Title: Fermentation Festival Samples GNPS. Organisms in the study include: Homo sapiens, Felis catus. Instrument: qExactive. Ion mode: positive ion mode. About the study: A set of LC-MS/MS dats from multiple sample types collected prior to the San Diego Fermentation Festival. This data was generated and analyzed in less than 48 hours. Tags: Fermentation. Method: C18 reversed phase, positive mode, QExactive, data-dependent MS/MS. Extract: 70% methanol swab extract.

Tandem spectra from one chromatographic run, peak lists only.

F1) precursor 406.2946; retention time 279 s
strong (>30%): 325.252 353.247 371.258
medium (5-30%): 147.117 307.241 335.236
weak (<5%): 145.101 165.127

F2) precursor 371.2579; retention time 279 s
strong (>30%): 147.117 325.252
medium (5-30%): 105.070 133.101 145.101 159.117 161.132 165.127 197.132 199.148 211.148 213.164 243.137 307.241 335.236 353.246 371.255
weak (<5%): 107.086 119.086 229.159 317.225

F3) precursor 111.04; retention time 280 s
strong (>30%): 111.044 111.081
medium (5-30%): 111.092

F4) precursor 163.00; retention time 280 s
strong (>30%): 139.982
medium (5-30%): 105.034 116.966

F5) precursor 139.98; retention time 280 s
strong (>30%): 116.966 139.982

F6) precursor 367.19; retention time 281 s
strong (>30%): 180.989
medium (5-30%): 152.995 162.979
weak (<5%): 199.000 237.052

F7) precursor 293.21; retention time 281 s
strong (>30%): 151.111 275.200 293.209
medium (5-30%): 105.070 107.086 109.065 109.102 119.086 121.101 123.081 131.086 133.101 135.081 147.117 149.096 159.116 163.112 165.127 168.102 177.127 247.206 257.189

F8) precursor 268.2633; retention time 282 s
strong (>30%): 268.263
medium (5-30%): 135.080 169.051 238.253 250.253
weak (<5%): 107.086 109.101 111.117 121.101 123.117 125.096 135.117 152.116 156.043 160.045 178.057 191.180 198.867 211.086 216.890 245.069 250.142

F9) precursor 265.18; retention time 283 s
strong (>30%): 265.179
medium (5-30%): 135.044 191.106 209.117 219.174
weak (<5%): 107.086 109.101 121.101 135.116 151.111 159.116 163.111 171.147 177.090 177.827 191.143 201.163 247.168

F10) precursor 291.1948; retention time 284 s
strong (>30%): 137.096 207.138 245.190 273.185 291.194
medium (5-30%): 107.049 107.086 109.101 119.086 121.101 135.117 145.101 147.080 163.111 165.091 171.117 173.096 179.106 187.112 189.127 191.106 255.174

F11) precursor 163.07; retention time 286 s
strong (>30%): 105.034 139.982
medium (5-30%): 116.966

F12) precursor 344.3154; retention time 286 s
strong (>30%): 308.294
medium (5-30%): 278.284 290.284 306.278
weak (<5%): 288.268

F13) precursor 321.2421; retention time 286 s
strong (>30%): 165.127 261.221 303.231 321.241
medium (5-30%): 105.070 107.086 109.065 109.101 119.085 121.101 125.096 131.086 133.101 135.117 145.101 161.132 163.148 177.128 187.148 205.158 237.148 243.211

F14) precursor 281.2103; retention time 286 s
strong (>30%): 151.112 263.200 281.211
medium (5-30%): 105.070 107.086 109.101 119.086 121.101 125.096 131.085 133.101 135.080 135.117 137.096 147.117 149.096 161.133 165.127 175.112 207.137 217.195 245.189

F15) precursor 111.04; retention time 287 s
strong (>30%): 111.044 111.081

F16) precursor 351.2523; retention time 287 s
strong (>30%): 105.070 119.086 121.101 133.101 135.117 147.117 161.132 241.194 259.205
medium (5-30%): 107.086 109.101 131.086 145.101 149.133 159.116 171.116 173.132 175.148 185.133 199.149 229.075 333.208

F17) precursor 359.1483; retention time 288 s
strong (>30%): 105.034 121.028 163.075 179.070

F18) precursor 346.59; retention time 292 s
strong (>30%): 105.034 149.060
medium (5-30%): 106.037 150.063 220.992 247.008 248.010 273.024 291.034
weak (<5%): 292.036

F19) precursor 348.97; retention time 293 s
strong (>30%): 105.034 149.060
medium (5-30%): 106.037 133.101 150.063 330.017
weak (<5%): 245.070 267.054

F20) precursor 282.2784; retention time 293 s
strong (>30%): 282.279
medium (5-30%): 252.268 264.268
weak (<5%): 107.086 109.101 121.101 135.117

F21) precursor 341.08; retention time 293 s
strong (>30%): 105.034 149.060
medium (5-30%): 148.989 210.989 218.993 237.004 263.020 281.030

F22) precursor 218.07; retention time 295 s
strong (>30%): 105.034 197.012
medium (5-30%): 179.001 215.023

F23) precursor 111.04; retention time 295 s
strong (>30%): 111.044 111.081
medium (5-30%): 111.092

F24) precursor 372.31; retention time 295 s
strong (>30%): 372.310
medium (5-30%): 144.102 211.205 313.237
weak (<5%): 109.101 111.117 123.117 137.132 229.216

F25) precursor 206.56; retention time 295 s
strong (>30%): 105.034 197.012
medium (5-30%): 179.001

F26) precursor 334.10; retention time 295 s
strong (>30%): 105.034 149.060 150.063
medium (5-30%): 106.037 151.065 197.012 215.023 267.054
weak (<5%): 179.001

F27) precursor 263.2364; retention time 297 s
strong (>30%): 109.101 133.101 147.117 161.132 245.226 263.237
medium (5-30%): 105.070 107.086 119.086 121.101 123.117 135.117 137.132 149.132 151.148 163.148 165.164 175.148 177.164 179.179 189.164 219.210

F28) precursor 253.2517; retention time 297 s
strong (>30%): 109.101 123.117 137.132 141.127 147.116 155.143 217.195 253.253
medium (5-30%): 105.070 107.086 111.117 119.086 121.101 133.101 135.117 151.112 151.148 161.132 179.107 193.195 235.205 235.242

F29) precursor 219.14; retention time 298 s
strong (>30%): 169.106 178.111 187.116 196.122
medium (5-30%): 115.041 122.049 124.046 131.054 133.051 133.069 138.062 142.075 159.104 160.100 164.113 172.111 173.119 182.124 199.064 205.127 213.080 217.074

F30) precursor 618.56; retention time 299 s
strong (>30%): 284.294 302.305
medium (5-30%): 254.284 266.284 285.298 286.301

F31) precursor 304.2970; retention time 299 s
strong (>30%): 304.299
medium (5-30%): 212.237 286.301
weak (<5%): 256.291 268.291 284.293

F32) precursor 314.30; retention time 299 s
strong (>30%): 296.294
medium (5-30%): 149.060 266.284 278.284

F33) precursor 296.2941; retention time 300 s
strong (>30%): 296.294
medium (5-30%): 266.284 278.284
weak (<5%): 107.086 109.101 111.117 121.101 123.117 135.117 279.269

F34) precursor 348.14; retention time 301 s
strong (>30%): 149.060 165.054
medium (5-30%): 105.034 121.028

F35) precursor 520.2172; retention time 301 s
strong (>30%): 149.060
medium (5-30%): 105.034 193.086

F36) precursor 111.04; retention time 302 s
strong (>30%): 111.044 111.081
medium (5-30%): 111.092

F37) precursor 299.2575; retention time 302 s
strong (>30%): 107.086 109.101 111.117 119.086 121.101 123.117 133.101 135.117 141.127 147.117 149.132 155.143 161.132 175.148 245.226 263.236
medium (5-30%): 105.070 137.096 137.132 163.148 165.127 189.164

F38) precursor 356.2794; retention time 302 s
strong (>30%): 128.143 296.258 356.279
medium (5-30%): 107.086 109.102 121.101 135.116 140.107 142.159 153.127 158.117 170.154 172.133 183.138 251.236 261.221 278.247 279.231 292.235 314.269 320.258 338.268

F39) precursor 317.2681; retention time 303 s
strong (>30%): 107.086 109.101 111.117 119.086 121.101 123.117 133.101 135.117 141.127 147.117 149.060 155.143 161.132 175.148 245.226
medium (5-30%): 105.070 137.132 149.132 150.063 151.111 165.127 263.237

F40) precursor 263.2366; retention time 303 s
strong (>30%): 109.101 121.101 133.101 245.226 263.236
medium (5-30%): 105.070 107.086 119.086 123.117 135.117 137.060 137.096 137.132 147.117 149.132 151.148 161.132 163.148 165.163 175.148 189.164 219.210

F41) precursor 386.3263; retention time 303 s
strong (>30%): 327.252 386.327
medium (5-30%): 102.055 144.102 197.226 243.231
weak (<5%): 109.101 114.055 118.050 127.148 338.268 351.277 368.282

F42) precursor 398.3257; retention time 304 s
strong (>30%): 398.326
medium (5-30%): 135.117 144.102 219.211 237.221 339.252
weak (<5%): 109.101 111.081 121.101 123.117 137.132 139.112 149.132 153.127 157.049 163.148 181.158 241.143 255.160 269.174 283.190 297.205

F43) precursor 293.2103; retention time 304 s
strong (>30%): 149.096 163.111 223.132 275.200 293.211
medium (5-30%): 107.086 109.101 119.086 121.101 123.081 131.085 133.101 135.117 145.101 147.080 151.112 159.117 177.127 179.143 187.112 205.122 247.205

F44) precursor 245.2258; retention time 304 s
strong (>30%): 133.101 147.117 161.132 245.226
medium (5-30%): 105.070 107.086 109.101 119.086 121.101 123.117 135.117 149.132 163.148 175.148 189.163
weak (<5%): 125.096 137.132 151.148 203.179

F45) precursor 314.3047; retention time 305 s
strong (>30%): 296.294
medium (5-30%): 266.284 278.284

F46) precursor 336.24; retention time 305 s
strong (>30%): 105.034 109.101 123.116 161.133 245.226 315.245 318.211

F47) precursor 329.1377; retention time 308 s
strong (>30%): 119.049 149.060 163.075
medium (5-30%): 105.034

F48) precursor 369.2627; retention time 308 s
strong (>30%): 135.117 179.143
medium (5-30%): 105.070 107.086 109.101 119.086 121.101 133.101 147.117 149.132 151.112 159.117 161.132 163.111 175.148 177.054 259.205 277.216 308.294 369.261
weak (<5%): 113.096 351.253

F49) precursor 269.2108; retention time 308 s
strong (>30%): 141.091
medium (5-30%): 107.086 109.101 119.086 121.101 123.117 127.112 133.101 135.117 137.096 149.132 151.112 153.127 155.107 159.117 223.205 233.189 251.200
weak (<5%): 111.081 141.127 215.179

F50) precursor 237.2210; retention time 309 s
strong (>30%): 107.086 109.065 109.101 121.101 123.117 135.117 149.132 163.148 219.210 237.221
medium (5-30%): 111.081 111.117 113.096 125.096 125.132 137.132 139.112 151.147 153.054 153.128 177.163 181.158

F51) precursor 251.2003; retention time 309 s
strong (>30%): 109.101 121.101 135.117 137.096 141.091 151.111 155.107 251.199
medium (5-30%): 105.070 107.086 111.081 113.096 123.117 125.096 133.101 135.081 145.101 147.117 149.132 152.047 173.132 233.189

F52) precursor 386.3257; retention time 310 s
strong (>30%): 386.326
medium (5-30%): 144.102 225.221 327.252
weak (<5%): 109.102 111.117 123.117 137.132 243.231 301.724

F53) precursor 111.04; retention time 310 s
strong (>30%): 111.044 111.081
medium (5-30%): 111.092

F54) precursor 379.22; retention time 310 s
strong (>30%): 175.015 193.026
medium (5-30%): 249.088

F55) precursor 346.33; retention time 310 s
strong (>30%): 149.060 163.075
medium (5-30%): 105.034 119.049

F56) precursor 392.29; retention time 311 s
strong (>30%): 149.023 150.027
medium (5-30%): 167.034

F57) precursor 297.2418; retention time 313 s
strong (>30%): 107.086 109.101 111.081 121.101 123.117 135.117 137.133 147.117 149.132 243.210 261.221 279.231
medium (5-30%): 125.096 133.101 135.081 141.127 149.096 151.148 159.116 161.133 173.132 233.226

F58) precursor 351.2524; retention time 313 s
strong (>30%): 107.086 109.101 133.101 151.112 277.216
medium (5-30%): 105.070 109.065 119.086 121.101 123.117 125.096 135.117 147.117 149.132 161.132 165.127 171.117 179.143 231.211 249.221 259.206 351.252

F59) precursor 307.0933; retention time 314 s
strong (>30%): 105.034 163.075
medium (5-30%): 307.093

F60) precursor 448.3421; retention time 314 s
strong (>30%): 448.342
medium (5-30%): 105.070 107.086 109.101 119.086 121.101 131.085 133.101 135.117 144.102 145.101 147.117 149.096 149.132 157.049 161.133 163.148 171.117 175.148 177.164 185.133
weak (<5%): 123.117

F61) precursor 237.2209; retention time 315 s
strong (>30%): 107.086 109.101 121.101 123.117 135.117 149.132 219.210 237.221
medium (5-30%): 111.081 111.117 113.060 113.096 125.060 137.133 139.112 151.148 153.127 163.148 177.164 191.179 219.175

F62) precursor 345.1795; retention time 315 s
strong (>30%): 289.117 345.179
medium (5-30%): 215.044 233.055

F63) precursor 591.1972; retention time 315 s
strong (>30%): 163.075 307.093 411.323
medium (5-30%): 133.086
weak (<5%): 103.024 181.122 200.142 329.139 446.037
